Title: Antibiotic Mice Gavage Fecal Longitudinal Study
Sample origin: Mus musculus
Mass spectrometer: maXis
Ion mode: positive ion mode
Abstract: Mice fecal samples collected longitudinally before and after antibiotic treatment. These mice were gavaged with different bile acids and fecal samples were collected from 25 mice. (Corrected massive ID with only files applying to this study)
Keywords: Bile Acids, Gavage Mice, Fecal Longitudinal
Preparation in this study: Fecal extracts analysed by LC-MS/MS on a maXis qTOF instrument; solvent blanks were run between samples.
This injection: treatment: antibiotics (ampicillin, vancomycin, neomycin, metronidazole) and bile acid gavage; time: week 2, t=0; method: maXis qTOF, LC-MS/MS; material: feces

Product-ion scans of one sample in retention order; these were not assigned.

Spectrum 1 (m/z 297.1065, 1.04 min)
84.0620 6.3
91.0518 7.2
109.0450 6.4
110.0377 11.1
110.0748 5.0
110.9700 5.6
113.0330 6.3
113.1192 5.6
116.0634 6.2
118.0677 6.2
119.0488 10.2
121.0866 5.3
123.0407 12.3
135.0275 8.3
136.0399 6.7
136.0743 16.7
137.0771 5.2
148.0435 5.7
149.0444 15.5
153.0385 8.7
162.0517 5.9
163.0387 8.2
166.0247 5.1
166.0708 100.0
167.0535 22.0
252.0820 5.7

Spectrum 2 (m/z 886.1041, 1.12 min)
149.0309 10.2
163.0594 9.1
167.0318 4.1
204.0871 6.8
265.0786 100.0
266.0810 11.1
267.0809 11.3
519.0678 4.6
644.0145 19.8

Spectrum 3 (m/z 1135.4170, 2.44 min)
138.0554 7.1
168.0602 10.2
171.0212 6.5
185.0432 6.8
186.0774 12.3
197.0348 6.9
204.0885 61.4
274.0901 100.0
275.0978 14.2
292.0640 5.4
292.1005 95.4
293.1000 10.2
325.1140 8.8
366.1382 97.4
367.1348 13.4
368.1396 5.3
454.1654 7.5
455.1596 5.5
528.1973 7.4
529.1917 6.0
657.2393 62.0
658.2351 17.0
659.1982 6.3
659.2690 5.4
690.2646 6.1
705.1718 5.4
802.7748 7.3
803.7979 5.3
819.3121 6.0
821.2825 5.5
938.3464 5.3
1006.0247 5.4
1015.0374 5.5
1066.3872 5.6
1077.4099 12.4
1131.1296 7.2

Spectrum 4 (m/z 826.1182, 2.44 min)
138.0532 10.2
144.0725 4.3
146.0578 4.7
168.0552 5.1
186.0696 6.3
187.1057 3.4
188.0686 66.3
204.0848 33.8
205.0952 14.0
252.0590 3.4
274.0887 6.8
295.1364 3.9
304.1721 3.4
352.0155 3.8
366.1390 9.0
454.1306 4.0
622.0293 100.0
623.0308 13.3
623.0829 4.6

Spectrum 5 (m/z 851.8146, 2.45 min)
116.0635 3.8
126.0542 4.0
138.0540 11.9
146.0494 3.7
167.0161 3.6
168.0563 5.1
168.0735 8.1
185.0443 4.5
186.0741 5.2
204.0847 51.8
207.0999 5.9
214.0844 4.3
215.0338 4.1
215.0595 4.1
229.1116 4.3
229.1547 21.4
232.0803 8.4
233.0790 4.2
244.0948 5.4
274.0905 100.0
275.0926 15.4
276.0910 5.5
292.1043 35.2
293.1037 8.9
294.1205 3.7
366.1066 11.2
366.1425 46.5
367.0378 4.8
367.1441 9.5
400.1184 3.7
418.1361 4.2
476.1364 4.5
528.1910 7.2
530.0641 4.0
657.2372 10.8
812.2935 4.2

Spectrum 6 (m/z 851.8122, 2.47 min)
116.0705 4.7
126.0573 4.6
138.0437 3.5
154.0457 3.7
163.0537 4.1
167.0338 4.1
168.0638 11.4
170.0671 4.4
186.0738 8.9
197.0471 8.5
204.0853 63.8
229.1538 20.4
230.1569 5.7
256.0782 4.2
274.0494 6.2
274.0913 100.0
275.0961 9.9
292.1002 58.9
293.1048 4.8
294.1100 5.1
310.1084 2.7
348.1194 2.7
366.1362 53.4
367.1382 9.4
368.1477 4.3
407.1673 4.3
528.1923 4.4
529.1840 2.7
540.2303 2.8
554.2148 2.9
569.2247 3.0
638.9291 2.7
657.2384 9.5
658.2411 3.2
690.2786 3.1
691.2486 2.8

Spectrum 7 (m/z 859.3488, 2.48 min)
138.0520 6.7
145.0471 3.9
154.0516 3.4
163.0608 48.1
168.0649 14.7
173.0924 22.1
186.0796 5.3
197.0390 3.2
204.0849 100.0
205.0913 9.9
274.0891 16.2
274.1382 11.9
275.0989 5.0
292.1036 9.6
325.1072 12.3
353.1007 2.6
366.1383 39.7
367.1370 7.2
431.2139 5.4
454.2085 5.2
528.1605 3.1
528.1992 8.2
529.1912 2.9
532.2591 4.4
534.2310 3.7
535.2431 5.9
535.7584 3.9
584.3138 2.7
657.2242 3.1
690.2465 3.5
697.2971 2.7
704.3476 27.9
705.3557 14.1
736.3517 2.8
797.2417 2.9
852.3079 5.5

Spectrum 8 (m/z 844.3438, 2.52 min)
126.0526 6.3
145.0485 5.4
163.0581 56.1
164.0660 8.4
168.0680 11.8
169.0740 4.5
173.0936 16.9
174.0930 4.4
186.0738 8.3
204.0860 100.0
205.0900 6.4
225.1268 4.1
256.0837 6.1
274.1401 15.3
295.1010 16.9
306.1398 4.0
325.1097 8.2
347.1072 5.0
366.1042 7.8
366.1394 34.6
367.1489 4.1
431.2056 6.9
432.2433 4.0
454.2183 4.9
495.1126 3.6
501.2631 12.4
502.2939 3.7
528.1302 3.7
528.2075 12.8
532.2568 9.4
535.2371 3.9
691.2385 3.9
704.3471 44.2
705.3536 19.0
706.3766 3.9
841.2951 5.8

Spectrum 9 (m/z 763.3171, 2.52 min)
85.0268 4.1
126.0511 7.6
138.0531 5.0
144.0616 3.2
145.0497 16.7
163.0601 37.9
168.0637 10.3
173.0911 32.4
174.0938 5.6
186.0743 7.4
204.0865 100.0
205.0895 15.7
228.1361 4.2
274.1369 11.7
275.1459 4.1
295.0999 6.5
325.1120 5.2
329.1797 5.3
366.1374 21.1
367.1383 4.4
407.1711 4.0
431.2125 3.4
432.2010 3.4
454.2173 4.0
501.2645 10.7
502.2653 5.8
528.1924 7.8
529.1923 3.2
532.2524 15.9
533.2775 7.4
660.2446 4.5
704.2625 4.8
704.3413 33.7
705.3459 15.0
706.3503 6.8
735.3359 3.3

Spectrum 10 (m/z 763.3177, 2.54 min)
126.0486 2.4
138.0527 4.7
144.0636 2.6
145.0487 12.5
163.0609 32.6
164.0666 2.5
168.0646 5.8
173.0910 33.8
186.0736 9.7
204.0855 100.0
205.0905 12.0
241.0615 4.7
274.1356 7.2
295.0994 5.4
324.1339 9.0
329.1815 6.1
366.1397 18.8
368.1247 6.5
431.2153 8.2
454.7173 2.7
496.2414 2.1
501.2657 10.9
528.1940 9.2
529.2039 3.5
532.2595 8.5
533.2612 3.7
534.2663 3.1
584.2932 2.8
634.2921 2.5
650.3122 2.8
668.3341 2.3
691.2393 3.0
704.3474 41.2
705.3527 12.2
706.3510 3.2
735.3457 3.5

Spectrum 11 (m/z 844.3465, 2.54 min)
115.0386 5.2
145.0499 14.3
163.0603 55.2
165.0668 5.9
173.0904 32.0
186.0730 7.0
204.0866 100.0
205.0844 8.5
223.0961 5.3
247.1157 5.3
295.0952 15.3
324.1424 16.0
325.1107 17.6
325.1431 18.0
329.1947 10.4
330.1623 5.8
366.1023 7.8
366.1405 35.8
367.1415 8.6
368.1264 25.0
369.1348 5.3
454.2130 7.6
501.2639 8.6
528.1893 18.0
532.2401 9.2
533.2396 5.2
535.2404 7.1
580.2745 4.9
616.2697 7.3
660.2346 4.9
704.3452 52.1
705.3515 16.8
706.3554 15.4
708.3445 4.8
735.3444 5.5
763.3252 7.2

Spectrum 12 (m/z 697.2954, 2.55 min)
85.0307 7.1
126.0547 6.0
127.0374 5.8
138.0571 12.9
145.0222 6.4
145.0462 9.8
151.0907 7.6
160.0448 6.3
163.0603 16.4
168.0646 15.6
173.0955 21.0
174.0468 6.1
174.0976 6.4
186.0778 5.6
191.0824 9.2
192.0428 7.0
204.0856 52.5
208.0483 7.0
209.0899 10.6
229.1111 5.9
307.1107 26.0
324.1363 100.0
325.1376 18.5
326.1390 12.2
327.1325 9.5
334.0862 6.7
352.1051 12.5
366.1317 14.2
368.1271 60.6
369.0763 7.7
369.1344 17.8
431.2132 11.5
466.1438 7.4
501.2689 17.9
502.2781 5.8
532.2646 7.0

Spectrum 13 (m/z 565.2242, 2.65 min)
97.0317 4.0
101.0689 3.7
122.0252 5.5
130.0852 9.3
134.0959 100.0
135.1001 16.9
148.1144 4.5
151.1241 4.8
158.0910 3.9
169.0848 4.3
169.1370 3.9
174.0441 4.7
175.0922 3.8
182.0774 4.0
187.1068 6.3
195.1505 4.6
197.1271 56.5
198.1303 6.2
213.1280 6.9
223.1054 12.2
241.1149 7.6
242.1162 4.5
262.1325 4.4
265.1206 6.3
267.1070 4.9
287.1063 3.9
291.1761 4.8
305.0737 4.1
325.1060 4.3
349.0911 4.0
349.1402 10.6
367.1469 6.0
376.1567 4.7
385.1548 10.4
404.1724 5.4
475.1814 6.6

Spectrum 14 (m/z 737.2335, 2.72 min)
106.0635 10.3
130.0696 4.1
149.0781 2.5
151.0624 2.6
151.0854 13.7
160.0418 6.4
162.0495 7.5
164.0700 3.1
174.0571 13.0
175.0847 9.1
176.0882 3.9
189.0694 10.4
190.0491 6.5
191.0854 7.9
192.1069 3.6
208.0608 7.7
209.0925 10.1
217.1115 4.9
261.1052 8.5
278.1329 3.9
279.0835 2.8
279.1180 13.0
280.1105 5.8
289.1067 3.7
306.1304 4.2
307.1112 42.6
308.1109 6.1
309.1066 2.6
324.1356 100.0
325.1402 19.4
326.1339 6.2
351.0981 8.6
368.1270 31.3
369.1302 8.5
370.1232 2.9
644.0142 2.6

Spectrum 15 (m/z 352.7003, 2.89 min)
81.0686 3.8
84.0420 3.9
84.0779 4.3
104.0568 3.6
110.0692 6.7
113.0679 6.1
116.0669 5.1
129.1011 3.9
130.0896 3.5
136.0615 74.1
137.0640 6.6
142.0853 3.9
146.0594 16.7
148.0656 4.4
158.0912 4.1
159.1117 36.6
161.0784 3.6
162.0544 3.6
164.0855 4.7
173.0937 4.6
175.1156 6.5
176.1335 4.3
185.0846 6.4
190.1232 4.3
191.0641 4.2
197.1148 3.5
201.0640 3.9
202.1088 16.9
213.1189 4.1
215.1422 7.9
220.0887 8.1
220.1190 100.0
221.1185 7.8
259.1407 5.7
276.1664 20.1
277.1746 4.1

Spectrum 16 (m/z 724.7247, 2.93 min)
100.0744 21.1
109.0706 4.6
118.0873 13.7
126.0896 5.2
144.1008 100.0
145.0473 6.9
145.1104 12.3
162.1154 5.0
177.0522 6.6
202.0766 4.9
204.0901 5.9
209.0797 4.5
211.0781 4.8
262.1298 5.2
281.9886 5.5
296.9339 5.0
304.0683 6.0
305.1137 4.9
310.1330 7.6
310.1753 14.8
321.1038 4.6
325.1524 4.8
326.0982 4.6
333.1172 5.1
338.0216 4.6
339.1230 4.9
343.1156 4.9
362.1794 5.3
396.1351 4.9
415.1244 4.6
441.1390 4.8
513.2759 5.9
521.2194 4.6
524.1208 5.6
565.2542 5.9
634.2119 4.6

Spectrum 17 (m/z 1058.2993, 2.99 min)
100.0775 21.6
118.0895 7.8
126.0876 6.9
135.0793 6.9
144.1012 100.0
145.1048 19.7
168.0707 5.2
204.0908 10.6
245.1008 5.2
274.0897 7.4
306.1572 9.1
313.1496 5.2
366.1419 11.8
402.2041 5.1
569.2121 7.9
585.1885 5.2
611.2439 5.1
727.2167 5.9
863.2522 5.3
967.6406 4.7
967.9399 7.6
998.8439 4.8

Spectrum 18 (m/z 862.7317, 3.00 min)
83.0518 3.8
100.0747 18.7
101.0777 4.2
118.0895 4.6
144.1015 100.0
145.1055 14.2
162.1148 4.6
192.1181 2.9
204.0840 7.7
208.0604 3.3
227.1013 6.2
285.0883 2.9
287.1278 3.3
306.1635 4.8
307.1401 3.7
310.1704 4.8
464.1897 2.8
483.1977 3.3
487.0940 4.0
622.0256 3.5
826.9241 3.0

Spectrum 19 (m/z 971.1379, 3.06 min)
106.0655 20.2
160.0420 15.3
161.0424 2.4
174.0535 16.2
191.0784 4.1
192.0467 15.5
193.0512 3.3
211.0708 2.3
333.0887 4.1
350.1163 77.9
351.1204 14.5
352.1206 5.5
621.9187 2.1
622.0300 100.0
623.0292 12.6

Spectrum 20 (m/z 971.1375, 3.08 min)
106.0648 29.5
107.0663 3.7
160.0414 18.2
174.0561 18.0
191.0788 6.8
192.0467 23.3
193.0511 4.7
204.0837 2.4
305.0968 2.7
312.0967 3.0
333.0889 3.4
350.1166 85.8
351.1197 21.1
352.1114 6.8
471.1404 4.0
621.9417 3.8
622.0286 100.0
622.9705 3.1
623.0298 13.5
624.0308 2.0

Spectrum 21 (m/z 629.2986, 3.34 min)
109.0281 3.9
126.0571 3.3
138.0687 3.9
181.0436 4.2
181.1034 3.2
185.1588 6.3
193.0592 3.2
205.0794 3.7
207.0800 3.4
209.0926 4.7
213.0672 4.0
213.1236 100.0
214.0905 3.0
214.1224 12.0
229.1550 3.6
234.1157 4.3
254.1502 3.1
270.0971 3.2
285.1208 3.5
297.0869 3.7
301.1646 3.9
313.1284 5.0
313.1928 3.8
314.1243 4.1
323.1770 4.9
328.1875 3.8
331.1892 3.5
350.0898 3.5
367.1696 3.0
428.1809 3.5
456.2293 4.2
465.1613 3.3
510.2452 3.0
546.2405 5.3
573.2497 3.2
626.3245 3.0

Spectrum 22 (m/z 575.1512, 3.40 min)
106.0668 8.0
107.0439 5.0
110.0732 9.9
112.1027 6.8
120.0828 5.5
130.0537 5.2
156.0783 7.6
159.0797 4.9
161.0543 4.8
162.0538 100.0
163.0430 5.3
163.0623 6.0
165.0369 5.2
168.0985 5.4
177.0561 28.1
183.1455 10.4
188.0337 93.6
189.0354 15.1
190.0475 28.0
192.0866 5.9
201.0723 5.4
206.0482 5.8
206.1075 5.5
208.0618 16.5
211.1404 6.3
223.0268 9.9
227.1158 4.9
243.0783 7.3
267.1046 5.0
281.9893 4.9
288.1143 5.2
332.0665 5.8
336.0869 6.7
340.1579 4.9
396.0551 5.5
398.2399 4.9

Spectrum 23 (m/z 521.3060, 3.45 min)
86.0974 15.5
124.0432 6.7
145.0283 6.3
157.0989 13.7
157.1325 53.0
159.0735 14.9
169.1304 31.6
173.1303 10.4
177.0544 24.3
177.0999 6.7
185.0898 25.9
185.1279 100.0
186.1267 7.9
197.1301 10.3
201.1260 15.2
227.1432 14.0
229.1234 10.2
241.0945 6.2
254.1519 5.8
263.1361 6.4
272.1553 10.3
284.1569 8.7
298.1723 6.5
299.0751 6.8
301.1185 9.4
310.2106 6.3
360.1982 25.5
385.1948 6.7
385.6973 9.9
394.1494 6.1
410.1559 8.4
473.2911 10.2
474.2781 6.9
477.2500 7.4
493.2831 7.9
519.2546 13.7

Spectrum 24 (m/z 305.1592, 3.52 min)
89.0214 6.6
89.0380 14.0
103.0554 5.4
106.0745 5.7
112.0541 6.1
112.0869 8.3
117.0319 60.6
119.0489 9.8
120.0851 7.0
121.0834 5.0
128.0466 6.0
132.0723 7.4
134.0362 30.7
135.0399 13.2
136.0728 4.9
145.0067 15.1
145.0282 100.0
145.9963 5.0
146.0295 13.3
149.0552 28.8
169.0843 4.9
177.0578 60.3
178.0933 5.7
184.1659 4.9
193.0913 6.2
194.0706 5.5
200.0639 5.0
202.1206 5.2
222.9591 5.8
231.0863 5.2
269.1215 5.0

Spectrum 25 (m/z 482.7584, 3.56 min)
86.0985 7.0
101.0741 12.8
106.0595 5.8
136.0679 5.6
147.0413 8.1
149.0588 13.1
150.0638 10.2
156.0785 11.2
175.1167 8.3
177.0525 28.3
178.0587 13.7
181.0871 8.1
184.0725 11.5
187.1152 6.9
187.1436 100.0
188.1477 9.8
199.1768 6.1
204.1055 6.6
209.0794 72.9
211.0904 10.6
211.1398 6.0
213.0860 9.1
215.1384 67.9
216.1454 10.1
217.0660 5.2
230.1352 5.8
234.1159 12.2
247.9817 5.0
295.2054 5.7
300.1115 9.2
308.1967 9.3
322.2005 10.0
343.1313 5.3
375.2685 5.0
396.1885 12.0
425.2050 14.9

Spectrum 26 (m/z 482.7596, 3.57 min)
86.0947 7.6
116.0699 10.8
145.0300 8.5
149.0563 7.3
163.0378 14.5
177.0291 8.9
177.0540 100.0
181.0894 12.0
182.0876 8.7
185.0804 6.3
187.1443 80.3
188.1452 12.2
193.0826 9.1
209.0814 39.6
210.0839 8.6
211.0981 8.1
215.1378 35.7
216.1439 6.8
220.0940 34.8
226.1169 14.5
234.1149 11.9
246.0592 6.3
247.1365 7.0
251.1373 8.0
291.1641 25.4
300.1210 8.8
305.1744 7.2
308.1949 69.3
309.2025 6.6
322.1744 6.8
322.2108 49.0
373.1896 9.4
375.2180 8.1
425.2099 21.9
426.2176 7.0
462.2151 6.3

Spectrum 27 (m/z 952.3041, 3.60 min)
114.0335 3.1
115.0372 2.1
145.0267 3.5
159.9573 2.1
160.0420 100.0
161.0462 2.4
162.0399 6.1
164.0698 2.0
177.0534 25.6
178.0596 7.7
190.0483 3.5
191.0806 14.7
192.0788 2.9
207.0592 3.1
213.1204 2.9
220.1699 2.2
221.1267 2.4
268.0816 2.9
311.0938 2.1
318.0744 2.9
339.1082 26.3
340.1081 6.7
350.1162 41.5
351.0612 2.0
351.1208 7.9
352.1121 8.6
433.2371 2.7
442.2303 2.6
538.1963 2.4
632.2374 2.5
952.3132 2.3

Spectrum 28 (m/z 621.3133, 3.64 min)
116.0693 11.0
120.0777 6.4
125.9900 5.7
151.0348 10.5
162.0529 6.0
177.0550 32.0
207.0685 6.7
215.1419 6.0
220.1151 8.2
247.9348 5.1
263.1402 14.5
265.1479 12.0
267.9396 9.7
268.0833 5.2
287.9389 6.2
293.1514 7.5
295.1667 13.3
296.1722 5.5
313.1757 7.5
331.9494 16.1
351.9661 7.1
353.9514 9.6
393.9700 28.3
413.9789 8.4
414.9537 5.6
415.9668 13.9
416.9507 9.2
455.9850 14.0
457.9897 7.5
475.9982 11.4
477.9883 40.5
478.9897 5.6
540.0047 100.0
541.0100 26.5
558.0153 36.1
559.0288 5.5

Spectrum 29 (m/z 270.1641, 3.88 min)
84.0820 9.9
91.0567 8.1
105.0647 2.1
112.1103 22.9
113.0716 3.0
119.0499 19.6
120.0484 3.2
129.1383 3.2
133.0663 3.1
135.0441 3.6
142.0729 2.1
147.0435 100.0
148.0469 7.5
149.1069 2.1
150.0683 13.7
151.0727 3.6
155.1163 14.3
160.0518 2.3
163.0763 18.7
164.0819 2.8
165.0905 6.0
184.1419 2.5
191.0700 50.4
192.0472 2.0
192.0738 8.0
197.1352 2.5
204.1000 5.6
230.2001 2.6
248.1266 3.7
248.1544 2.2
249.0983 2.1

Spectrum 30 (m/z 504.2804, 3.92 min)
84.0399 5.3
95.0850 4.7
110.0708 6.2
146.0602 11.0
151.0703 4.5
159.0241 4.4
162.0599 8.1
166.0879 6.1
171.0851 4.3
177.0545 9.5
187.1453 8.0
196.1417 5.3
214.1288 4.5
215.1757 5.1
227.9577 6.3
228.0466 100.0
234.0838 5.2
239.1465 7.6
246.1202 5.2
256.0398 33.5
273.2146 4.4
274.0281 4.5
274.0529 14.7
283.1773 4.2
304.1628 4.3
313.0765 5.1
331.0791 6.9
355.2489 5.2
357.2742 4.3
401.2430 6.9
416.2639 24.6
417.2617 6.9
420.2500 4.7
458.2800 8.2
460.2938 4.9
462.2571 5.4

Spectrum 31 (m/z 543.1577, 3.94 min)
84.0452 5.8
84.0836 4.2
116.0762 4.9
129.1447 4.2
130.0685 9.5
144.1066 4.2
146.0596 100.0
147.0455 5.6
147.0651 16.8
148.0452 4.3
156.0733 5.5
159.0870 7.0
162.0509 24.9
174.0543 40.0
177.0556 20.3
184.0732 5.2
186.0877 4.4
190.0486 8.8
191.0573 9.1
192.0643 21.3
199.0362 11.1
199.1098 6.1
204.1018 6.3
207.0636 8.7
208.0723 5.8
208.1433 5.2
215.1469 4.4
246.0081 4.4
254.0714 4.5
287.1124 5.9
287.1326 10.1
300.0796 4.5
318.0811 5.9
331.2467 4.4
463.1813 11.9
463.2110 7.5

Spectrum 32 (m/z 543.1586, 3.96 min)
106.0631 3.0
109.0292 5.7
120.0772 3.5
127.0394 4.3
127.0720 3.7
146.0593 100.0
147.0449 5.0
147.0607 11.2
148.1152 3.0
158.0891 3.0
160.0444 4.2
162.0554 25.7
170.0588 3.1
174.0337 4.1
174.0559 29.2
175.0564 4.6
177.0548 5.2
178.0500 2.9
190.0493 7.0
192.0663 14.8
193.1980 2.9
199.0343 5.1
208.0601 3.2
213.1360 5.6
239.1778 3.3
242.1067 3.6
246.0788 3.1
249.1200 3.7
251.1068 3.0
257.1642 3.6
268.0795 2.9
282.1451 2.9
298.1814 3.0
300.0885 3.3
313.1429 5.0
463.1811 8.7

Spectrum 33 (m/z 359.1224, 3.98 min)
87.0247 16.2
96.0450 14.5
106.0664 26.4
113.1129 7.6
114.0374 49.9
115.0283 11.1
123.0211 7.8
126.0355 7.7
130.0683 10.3
142.0260 7.0
146.0660 7.9
147.0865 15.6
157.0737 8.2
160.0418 100.0
160.1182 8.9
161.0475 7.9
163.0931 11.7
173.0624 9.0
174.0584 15.6
175.0855 25.2
177.0525 13.5
189.0662 11.3
191.0807 10.3
198.0778 7.1
201.0651 16.8
213.0620 14.7
218.0262 12.8
230.0865 17.4
242.0628 9.4
259.0736 9.9
273.1253 12.8
279.1192 9.9
307.1094 15.5
324.1255 12.5
333.0916 22.1
334.0933 7.1

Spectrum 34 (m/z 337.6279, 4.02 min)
91.0523 3.9
99.0242 3.6
105.0681 4.1
106.0632 4.7
106.0803 4.5
107.0814 4.0
114.0352 4.6
117.0341 4.0
118.0385 5.0
120.0793 5.0
127.0039 3.8
128.0502 3.9
130.0532 4.0
130.0898 3.8
145.0281 50.5
146.0294 7.0
147.0480 9.1
150.0611 6.4
151.0901 8.0
160.0432 26.7
162.0244 3.8
173.0696 4.7
174.0595 5.7
177.0542 100.0
178.0579 13.4
199.9855 4.0
201.0696 7.1
201.1331 3.8
218.0920 3.5
229.1604 4.4
235.1937 3.7
237.0303 3.5
245.1858 3.7
264.1303 4.1
305.0875 4.5
317.0439 4.2

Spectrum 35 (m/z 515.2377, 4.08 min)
83.0855 2.9
126.0166 4.8
128.0152 3.3
144.0537 3.1
145.0277 32.4
145.0961 3.7
146.0365 3.4
146.0614 2.9
148.0333 3.1
149.0573 2.8
162.0582 7.7
177.0542 100.0
178.0563 14.9
179.0577 5.2
183.1143 2.9
189.1255 3.2
194.1523 3.1
199.1426 2.9
205.0850 11.4
207.0742 3.7
208.0652 4.8
209.1305 3.6
210.1319 4.8
215.1363 2.9
225.1617 3.9
249.1357 3.6
251.1783 5.6
271.0623 14.1
271.1690 4.5
304.1564 5.3
321.1881 4.0
323.1967 3.3
336.2367 3.5
339.1906 3.7
351.2404 3.3
429.0709 3.5

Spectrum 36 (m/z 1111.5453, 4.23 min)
126.0221 4.5
162.0520 4.8
181.0510 6.1
207.0656 6.0
208.0591 9.5
279.0857 4.1
325.1101 5.1
334.0886 4.1
355.1168 4.2
362.1193 4.5
462.1965 4.5
462.2631 36.7
463.2664 15.9
478.2554 7.8
480.2766 56.4
481.2785 14.8
482.2701 4.4
496.2615 4.5
498.2384 8.5
498.2880 100.0
499.2957 31.6
500.3004 6.7
514.2577 5.6
516.2619 4.9
516.3048 25.6
517.2985 9.6
528.1520 4.8
549.2283 4.8
594.2703 4.2
595.1812 5.1
598.2526 5.1
618.2238 4.1
906.2905 4.1
939.2816 4.1
1031.5874 5.7
1032.6045 4.7

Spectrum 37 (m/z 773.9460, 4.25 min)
161.1292 2.4
177.0530 2.7
192.0646 2.1
207.0671 2.4
208.0602 4.2
215.1394 4.0
316.1613 2.7
337.2505 4.3
338.2487 3.0
355.2558 3.0
462.2017 2.9
462.2673 20.2
463.2699 6.2
464.2568 3.0
480.1953 2.9
480.2781 100.0
481.2791 37.0
482.2809 8.8
483.2771 2.7
498.2883 28.1
499.2905 7.6
500.2827 2.2
516.2946 7.4
517.3064 4.2

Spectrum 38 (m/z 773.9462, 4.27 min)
126.0219 7.2
127.0414 2.1
135.1143 2.9
177.0495 3.4
191.0443 2.8
191.0717 2.2
209.0660 2.2
209.1259 2.6
215.1394 2.6
229.1414 2.2
337.2595 2.1
341.1012 2.5
351.2576 2.6
352.1002 3.7
355.2326 2.3
415.2410 2.6
439.2156 2.1
450.2693 4.1
462.2693 17.3
463.2162 2.1
463.2656 6.0
463.2955 3.3
464.2455 2.2
465.2852 2.8
480.2778 100.0
481.2789 18.3
482.2718 3.9
483.2751 3.4
498.2350 3.5
498.2855 22.0
499.2933 10.2
500.3124 3.1
516.2971 4.9
518.3166 2.1
534.2916 2.5
629.3048 2.5

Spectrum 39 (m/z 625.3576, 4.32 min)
125.0937 6.7
177.0517 2.5
207.0669 2.2
271.1988 2.2
287.9478 2.2
331.9559 3.4
393.9719 3.8
411.9833 2.1
413.3058 3.9
414.3091 2.2
415.9717 4.6
416.9804 2.5
475.9982 2.7
477.9865 5.2
540.0054 17.5
541.0039 5.2
558.0248 5.2
559.0234 3.5
622.0283 100.0
623.0322 27.0

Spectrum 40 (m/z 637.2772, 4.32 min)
121.0272 5.3
127.0341 5.5
129.1040 4.8
145.0262 10.9
146.0604 12.2
147.0360 5.8
163.0522 5.1
174.0528 6.0
175.0377 4.3
175.1089 7.1
177.0540 100.0
178.0514 4.8
179.0704 7.0
180.0763 5.9
184.0817 5.5
187.1538 5.2
199.1359 4.3
207.0652 10.5
208.0581 5.3
265.1518 5.6
268.1435 4.5
296.0783 4.3
297.1207 6.2
307.1349 4.5
325.1011 5.1
331.0852 6.6
337.2540 6.7
371.2806 4.7
409.2642 4.6
439.1898 4.8
462.2639 16.9
468.2374 4.4
480.2861 4.5
501.2124 5.1
523.2368 4.5
523.2974 5.2
